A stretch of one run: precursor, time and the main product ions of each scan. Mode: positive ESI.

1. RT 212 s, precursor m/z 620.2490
561.197 / 1000; 562.202 / 248; 543.191 / 105; 381.140 / 100; 399.148 / 43; 269.161 / 38; 543.174 / 36; 602.273 / 30

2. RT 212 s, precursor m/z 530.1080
306.056 / 1000; 409.101 / 578; 72.087 / 306; 431.126 / 286; 162.016 / 206; 172.068 / 166; 175.118 / 159; 369.158 / 146; 87.063 / 140; 307.103 / 140; 440.203 / 140; 167.029 / 133; 208.163 / 130; 114.094 / 126; 183.065 / 120; 261.158 / 120; 257.062 / 110; 366.180 / 110; 117.074 / 106; 235.071 / 106; 453.107 / 106; 171.154 / 103; 183.009 / 103; 339.176 / 103; 377.188 / 100; 405.222 / 100; 190.121 / 96; 423.238 / 96; 473.467 / 96; 145.061 / 93; 174.009 / 93; 293.908 / 93; 307.061 / 93; 321.109 / 93; 360.155 / 93; 325.075 / 90

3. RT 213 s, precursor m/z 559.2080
165.056 / 1000; 345.056 / 51; 426.134 / 41; 459.129 / 37

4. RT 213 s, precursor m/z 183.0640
115.062 / 1000; 115.053 / 780; 127.056 / 349; 154.064 / 322; 124.898 / 312; 137.079 / 290; 168.065 / 281; 129.060 / 227; 95.049 / 206; 57.944 / 185; 124.925 / 158; 156.090 / 158; 69.077 / 153; 154.083 / 153; 97.968 / 151; 128.073 / 148; 97.973 / 142; 110.060 / 137; 152.098 / 132; 110.070 / 127; 115.044 / 127; 106.066 / 121; 109.038 / 116; 143.086 / 116; 152.083 / 111; 168.174 / 111; 67.995 / 106; 77.038 / 106; 93.066 / 106; 100.933 / 106; 109.067 / 106; 141.091 / 106; 167.072 / 106; 56.934 / 100; 77.033 / 100; 83.060 / 100

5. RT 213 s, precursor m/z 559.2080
165.055 / 1000; 166.061 / 108; 201.126 / 60; 542.270 / 46; 365.952 / 32

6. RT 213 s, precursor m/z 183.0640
115.054 / 1000; 168.068 / 471; 91.062 / 189; 97.968 / 181; 123.081 / 147; 128.068 / 143; 167.062 / 137; 169.096 / 111; 77.040 / 104; 97.974 / 103; 155.069 / 100; 152.105 / 97; 168.099 / 97; 147.011 / 87; 166.024 / 87; 128.061 / 76; 116.059 / 68; 166.124 / 68; 59.933 / 66; 91.017 / 66; 119.056 / 63; 124.898 / 63; 140.052 / 63; 157.097 / 63; 56.942 / 58; 166.078 / 58; 77.036 / 58; 94.927 / 55; 98.986 / 55; 128.051 / 55; 65.039 / 53; 97.069 / 53; 98.965 / 53; 121.074 / 53; 126.023 / 53; 140.104 / 53

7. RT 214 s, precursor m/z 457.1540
381.148 / 1000; 149.024 / 878; 255.107 / 832; 386.227 / 829; 70.069 / 744; 175.119 / 720; 439.267 / 700; 185.066 / 695; 379.212 / 601; 439.187 / 598; 227.100 / 571; 306.090 / 564; 358.105 / 561; 395.259 / 549; 440.132 / 549; 174.056 / 537; 213.077 / 537; 340.189 / 537; 192.138 / 512; 123.081 / 500; 257.133 / 476; 300.162 / 476; 439.376 / 476; 187.117 / 464; 270.176 / 464; 68.050 / 451; 227.084 / 451; 379.123 / 427; 203.108 / 415; 257.111 / 402; 296.128 / 402; 326.655 / 402; 343.128 / 402; 366.209 / 402; 153.105 / 390; 225.165 / 390

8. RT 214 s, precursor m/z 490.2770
307.078 / 1000; 415.256 / 916; 344.114 / 889; 236.097 / 875; 135.120 / 847; 122.023 / 806; 163.146 / 806; 247.191 / 806; 468.935 / 792; 180.092 / 750; 311.250 / 746; 140.035 / 708; 329.076 / 694; 252.139 / 681; 207.073 / 680; 208.023 / 667; 265.058 / 653; 431.134 / 653; 445.205 / 597; 359.714 / 583; 473.205 / 583; 198.134 / 569; 281.065 / 555; 392.221 / 542; 97.035 / 514; 384.227 / 500; 221.085 / 486; 447.240 / 486; 483.760 / 486; 93.113 / 472; 438.084 / 472; 255.160 / 458; 417.073 / 458; 247.085 / 444; 285.052 / 444; 387.268 / 444

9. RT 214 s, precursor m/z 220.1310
121.089 / 1000; 135.105 / 880; 162.123 / 787; 162.132 / 721; 146.095 / 719; 136.117 / 667; 143.090 / 546; 121.038 / 523; 120.087 / 424; 114.027 / 402; 158.069 / 387; 91.054 / 379; 123.089 / 379; 119.076 / 371; 121.073 / 356; 164.103 / 356; 107.077 / 326; 108.086 / 326; 159.103 / 318; 122.062 / 311; 106.070 / 303; 161.098 / 303; 80.042 / 296; 151.051 / 280; 122.108 / 273; 174.121 / 273; 121.084 / 263; 145.031 / 250; 159.054 / 250; 135.113 / 242; 134.104 / 236; 93.057 / 235; 137.067 / 216; 202.163 / 212; 203.167 / 212; 92.053 / 205

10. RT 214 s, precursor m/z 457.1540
149.021 / 1000; 211.159 / 834; 349.122 / 790; 158.082 / 768; 175.124 / 691; 404.198 / 680; 316.199 / 658; 271.149 / 559; 228.168 / 537; 227.889 / 516; 388.081 / 516; 236.048 / 505; 345.176 / 505; 381.145 / 504; 112.076 / 494; 240.087 / 494; 401.126 / 494; 76.032 / 483; 115.039 / 461; 118.080 / 461; 210.158 / 450; 362.189 / 450; 153.136 / 428; 362.079 / 417; 116.070 / 406; 440.184 / 406; 364.210 / 384; 159.101 / 373; 131.085 / 362; 187.120 / 362; 219.112 / 362; 283.168 / 362; 319.108 / 362; 411.656 / 362; 174.057 / 351; 426.059 / 351

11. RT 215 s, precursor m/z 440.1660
114.055 / 1000; 174.078 / 486; 128.072 / 293; 156.071 / 249; 300.112 / 246; 110.062 / 211; 145.048 / 208; 174.069 / 195; 127.038 / 188; 382.654 / 157; 318.117 / 154; 216.090 / 115; 363.189 / 95; 154.055 / 86; 274.109 / 85; 109.025 / 83; 128.078 / 82; 116.073 / 79; 169.044 / 78; 96.046 / 77; 109.033 / 76; 175.126 / 75; 387.112 / 69; 187.058 / 67; 207.094 / 61; 129.076 / 58; 175.083 / 58; 142.080 / 57; 386.192 / 57; 144.127 / 55; 175.113 / 55; 206.108 / 54; 222.072 / 54; 299.078 / 54; 145.063 / 52; 293.089 / 52

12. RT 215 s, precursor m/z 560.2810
447.260 / 1000; 343.158 / 469; 454.776 / 469; 165.056 / 436; 202.112 / 408; 126.066 / 395; 502.176 / 388; 317.133 / 381; 203.049 / 374; 175.120 / 354; 316.144 / 354; 448.266 / 347; 80.050 / 340; 398.247 / 326; 162.138 / 306; 344.101 / 306; 424.248 / 306; 542.060 / 299; 195.068 / 279; 317.094 / 279; 399.225 / 279; 346.110 / 272; 244.093 / 265; 487.735 / 265; 121.088 / 245; 461.319 / 245; 422.509 / 238; 286.127 / 231; 305.156 / 224; 342.140 / 224; 552.182 / 224; 364.085 / 218; 173.105 / 211; 402.060 / 211; 410.199 / 211; 233.097 / 204

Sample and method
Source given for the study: cover crops
Preparation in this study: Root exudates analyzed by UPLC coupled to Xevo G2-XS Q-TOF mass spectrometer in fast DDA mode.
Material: root exudate
Title: CoverCrop RootExudates LCMS/MS DDA
Accession: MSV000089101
